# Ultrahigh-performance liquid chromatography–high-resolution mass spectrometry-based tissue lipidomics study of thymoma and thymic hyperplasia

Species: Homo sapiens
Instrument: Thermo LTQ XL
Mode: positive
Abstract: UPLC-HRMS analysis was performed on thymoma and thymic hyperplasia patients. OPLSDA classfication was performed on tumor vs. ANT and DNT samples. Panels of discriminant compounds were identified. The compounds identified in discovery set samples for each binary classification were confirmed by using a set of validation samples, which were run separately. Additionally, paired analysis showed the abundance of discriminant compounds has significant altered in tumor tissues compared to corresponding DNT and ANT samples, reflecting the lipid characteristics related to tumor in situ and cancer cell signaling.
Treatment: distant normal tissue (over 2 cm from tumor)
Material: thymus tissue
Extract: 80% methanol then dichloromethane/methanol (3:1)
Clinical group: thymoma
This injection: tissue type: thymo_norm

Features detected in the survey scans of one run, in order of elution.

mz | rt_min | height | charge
823.663 | 14.77 | 2.4e4 | 1
949.786 | 14.77 | 1.3e4 | -
833.707 | 14.77 | 1.0e4 | 1
939.782 | 14.77 | 5.3e3 | -
770.648 | 14.77 | 4.7e3 | -
200.423 | 14.77 | 3.9e3 | -
608.595 | 14.79 | 1.5e4 | -
609.599 | 14.79 | 9.5e3 | -
871.644 | 14.79 | 8.4e3 | 1
818.684 | 14.79 | 4.3e3 | 1
598.575 | 14.81 | 3.2e4 | -
620.632 | 14.81 | 2.6e4 | 1
828.681 | 14.81 | 1.1e4 | -
801.647 | 14.81 | 8.8e3 | -
776.650 | 14.81 | 8.5e3 | 1
551.630 | 14.81 | 7.0e3 | -
846.714 | 14.81 | 4.8e3 | -
634.611 | 14.82 | 4.7e4 | 1
948.783 | 14.82 | 1.9e4 | -
946.767 | 14.82 | 1.4e4 | 1
579.531 | 14.82 | 1.3e4 | 1
974.798 | 14.82 | 1.3e4 | 1
852.679 | 14.82 | 1.2e4 | 1
904.710 | 14.82 | 3.7e3 | -
679.668 | 14.84 | 1.0e4 | 1
667.506 | 14.84 | 9.3e3 | 1
790.557 | 14.84 | 4.6e3 | 1
735.493 | 14.84 | 4.4e3 | -
831.694 | 14.84 | 4.4e3 | -
920.751 | 14.86 | 1.7e4 | 1
196.820 | 14.86 | 1.1e4 | 3
635.499 | 14.86 | 1.0e4 | 1
710.515 | 14.86 | 8.4e3 | -
754.653 | 14.86 | 5.6e3 | 1
738.622 | 14.86 | 5.1e3 | -
789.669 | 14.86 | 5.0e3 | -
236.167 | 14.86 | 4.9e3 | -
123.091 | 14.86 | 4.5e3 | -
687.553 | 14.86 | 3.9e3 | -
722.626 | 14.86 | 3.9e3 | -
666.601 | 14.87 | 3.6e4 | 1
694.631 | 14.87 | 7.5e3 | 1
850.711 | 14.87 | 6.6e3 | 1
1001.820 | 14.87 | 6.4e3 | 1
668.617 | 14.89 | 5.6e4 | 1
636.627 | 14.89 | 4.5e4 | 1
684.612 | 14.89 | 2.9e4 | 1
854.697 | 14.89 | 2.8e4 | 1
663.451 | 14.89 | 6.7e3 | 1
569.567 | 14.89 | 6.1e3 | -
936.764 | 14.89 | 5.1e3 | -
680.478 | 14.91 | 5.6e4 | 1
656.580 | 14.91 | 3.5e4 | 1
645.540 | 14.91 | 1.4e4 | 1
876.725 | 14.91 | 8.8e3 | 1
878.740 | 14.91 | 8.2e3 | 1
736.540 | 14.91 | 5.8e3 | 1
662.642 | 14.91 | 5.4e3 | 1
198.715 | 14.91 | 5.4e3 | -
835.718 | 14.91 | 5.2e3 | -
726.621 | 14.91 | 5.2e3 | -
238.094 | 14.91 | 5.0e3 | -
796.663 | 14.91 | 4.6e3 | -
389.395 | 14.91 | 4.3e3 | -
1000.814 | 14.91 | 4.3e3 | -
812.695 | 14.91 | 4.2e3 | -
996.306 | 14.91 | 4.0e3 | 1
677.689 | 14.92 | 2.2e4 | 1
158.964 | 14.92 | 6.8e3 | -
1158.780 | 14.92 | 6.0e3 | 1
162.148 | 14.92 | 5.6e3 | -
610.622 | 14.92 | 4.4e3 | -
832.698 | 14.92 | 4.4e3 | -
1136.799 | 14.94 | 3.8e4 | 1
692.617 | 14.94 | 6.2e3 | -
848.694 | 14.94 | 5.9e3 | -
610.538 | 14.94 | 5.4e3 | -
861.733 | 14.94 | 4.9e3 | -
838.709 | 14.94 | 4.4e3 | -
540.533 | 14.94 | 4.0e3 | -
139.050 | 14.94 | 3.9e3 | -
188.127 | 14.94 | 3.7e3 | -
904.757 | 14.96 | 2.9e4 | 1
798.679 | 14.96 | 2.5e4 | 1
568.564 | 14.96 | 1.3e4 | -
929.760 | 14.96 | 1.3e4 | -
1153.825 | 14.96 | 1.2e4 | 1
744.668 | 14.96 | 8.1e3 | -
580.600 | 14.96 | 7.7e3 | -
203.052 | 14.96 | 4.3e3 | -
933.714 | 14.96 | 4.0e3 | -
490.423 | 14.96 | 3.7e3 | -
205.074 | 14.96 | 3.6e3 | -
930.773 | 14.97 | 4.4e4 | 1
956.788 | 14.97 | 2.2e4 | 1
902.741 | 14.97 | 1.7e4 | 1
130.122 | 14.97 | 4.9e3 | -
830.702 | 14.97 | 4.7e3 | -
684.646 | 14.97 | 3.9e3 | -
836.731 | 14.97 | 3.7e3 | -
932.788 | 14.99 | 4.6e4 | -
958.803 | 14.99 | 3.1e4 | 1
628.548 | 14.99 | 1.1e4 | -
628.597 | 14.99 | 4.6e3 | -
824.694 | 14.99 | 4.4e3 | -
644.635 | 14.99 | 3.8e3 | -
820.662 | 14.99 | 3.7e3 | -
686.617 | 14.99 | 3.5e3 | -
928.757 | 15.01 | 1.9e4 | -
716.637 | 15.01 | 1.4e4 | 1
251.143 | 15.01 | 6.3e3 | -
964.814 | 15.01 | 6.0e3 | -
800.303 | 15.01 | 5.1e3 | -
560.576 | 15.01 | 5.0e3 | -
870.694 | 15.01 | 4.7e3 | -
880.714 | 15.01 | 3.5e3 | -
841.713 | 15.03 | 5.2e4 | 1
844.675 | 15.03 | 8.0e3 | 1
776.268 | 15.03 | 7.9e3 | -
636.553 | 15.03 | 5.7e3 | -
992.846 | 15.03 | 4.8e3 | 1
146.117 | 15.03 | 4.5e3 | -
693.685 | 15.04 | 4.2e4 | -
803.698 | 15.04 | 1.5e4 | 1
650.631 | 15.04 | 1.1e4 | -
196.822 | 15.04 | 9.3e3 | -
917.717 | 15.04 | 5.9e3 | -
974.747 | 15.06 | 3.0e4 | 1
913.765 | 15.06 | 2.1e4 | -
815.627 | 15.06 | 1.6e4 | 1
630.615 | 15.06 | 1.0e4 | -
652.658 | 15.06 | 8.6e3 | 1
894.690 | 15.06 | 5.0e3 | -
801.303 | 15.06 | 3.6e3 | -
670.608 | 15.08 | 6.5e3 | 1
827.673 | 15.08 | 5.5e3 | -
429.346 | 15.08 | 4.7e3 | -
829.694 | 15.08 | 3.6e3 | -
885.660 | 15.09 | 2.5e4 | 1
604.600 | 15.09 | 1.3e4 | 1
196.821 | 15.09 | 1.2e4 | -
203.927 | 15.09 | 9.1e3 | -
853.652 | 15.09 | 7.8e3 | -
608.633 | 15.09 | 5.2e3 | -
973.653 | 15.09 | 4.2e3 | -
204.178 | 15.09 | 4.2e3 | -
667.669 | 15.11 | 6.3e4 | 1
775.270 | 15.11 | 1.9e4 | -
644.593 | 15.11 | 1.4e4 | 1
482.951 | 15.11 | 9.5e3 | 2
273.493 | 15.11 | 7.7e3 | -
953.646 | 15.11 | 5.8e3 | 1
794.825 | 15.11 | 4.8e3 | -
914.612 | 15.11 | 3.7e3 | -
912.762 | 15.12 | 3.5e4 | -
694.688 | 15.12 | 1.9e4 | -
708.611 | 15.12 | 1.8e4 | 1
682.595 | 15.12 | 1.7e4 | 1
710.626 | 15.12 | 1.4e4 | 1
734.626 | 15.12 | 1.0e4 | 1
701.569 | 15.12 | 9.1e3 | 1
815.615 | 15.12 | 7.5e3 | 1
815.795 | 15.12 | 6.9e3 | 1
631.618 | 15.12 | 5.5e3 | -
828.177 | 15.12 | 4.9e3 | -
805.810 | 15.12 | 4.7e3 | -
132.112 | 15.12 | 3.9e3 | -
736.643 | 15.14 | 1.5e4 | 1
923.770 | 15.14 | 1.1e4 | -
198.711 | 15.14 | 7.6e3 | -
762.657 | 15.14 | 7.2e3 | -
794.834 | 15.14 | 5.4e3 | -
565.564 | 15.14 | 4.5e3 | -
741.641 | 15.14 | 4.3e3 | -
684.648 | 15.14 | 4.0e3 | -
918.772 | 15.14 | 3.8e3 | -
1046.780 | 15.14 | 3.6e3 | -
950.798 | 15.16 | 2.2e4 | -
763.661 | 15.16 | 6.6e3 | -
746.627 | 15.16 | 6.0e3 | 1
952.814 | 15.16 | 5.8e3 | -
134.986 | 15.16 | 4.5e3 | -
896.751 | 15.16 | 4.4e3 | -
808.700 | 15.17 | 7.3e3 | 1
828.646 | 15.17 | 4.5e3 | -
911.728 | 15.17 | 3.5e3 | -
922.767 | 15.19 | 1.8e4 | -
938.778 | 15.19 | 1.5e4 | 1
151.061 | 15.19 | 1.2e4 | -
910.746 | 15.19 | 1.2e4 | 1
977.817 | 15.19 | 6.7e3 | 1
884.731 | 15.19 | 5.8e3 | -
624.234 | 15.19 | 5.6e3 | -
125.070 | 15.19 | 5.0e3 | -
152.070 | 15.19 | 4.5e3 | -
907.258 | 15.21 | 6.5e4 | 1
802.629 | 15.21 | 2.5e4 | 1
934.286 | 15.21 | 4.2e3 | -
906.257 | 15.22 | 6.8e4 | -
822.715 | 15.22 | 2.0e4 | 1
